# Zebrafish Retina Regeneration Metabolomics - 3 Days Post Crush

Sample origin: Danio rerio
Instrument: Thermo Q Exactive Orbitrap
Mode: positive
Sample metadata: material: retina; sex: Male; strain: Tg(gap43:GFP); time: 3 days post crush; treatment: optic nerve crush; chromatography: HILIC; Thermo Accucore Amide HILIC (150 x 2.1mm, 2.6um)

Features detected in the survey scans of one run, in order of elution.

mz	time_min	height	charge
253.008	7.25	5.1e5	-
262.907	7.25	5.0e5	-
274.990	7.25	2.6e5	-
257.113	7.25	2.3e5	-
164.930	7.25	2.1e5	-
345.062	7.25	1.3e5	-
142.948	7.27	1.4e6	-
235.092	7.27	6.6e5	-
252.108	7.27	4.5e5	-
187.071	7.27	4.1e5	-
251.124	7.27	3.1e5	-
299.085	7.27	2.1e5	-
382.865	7.27	1.5e5	-
191.066	7.29	2.8e5	-
520.010	7.30	1.7e5	-
125.000	7.32	2.5e6	-
259.107	7.32	2.4e6	-
98.984	7.32	8.9e5	-
400.051	7.32	6.4e5	-
86.097	7.32	5.8e5	-
71.073	7.32	5.8e5	-
336.087	7.32	5.8e5	-
537.194	7.32	5.3e5	-
296.066	7.32	4.7e5	-
166.062	7.32	2.5e5	-
241.048	7.32	2.3e5	-
243.026	7.34	2.9e6	-
260.053	7.34	7.6e5	-
265.008	7.34	5.8e5	-
178.159	7.34	1.5e5	-
270.110	7.37	5.3e5	-
305.134	7.37	1.6e5	-
248.113	7.39	1.5e6	-
255.176	7.39	9.1e5	-
275.135	7.39	9.0e5	-
262.103	7.39	7.6e5	-
697.250	7.39	3.9e5	1
73.065	7.39	3.6e5	-
603.153	7.39	3.1e5	1
166.097	7.39	2.9e5	-
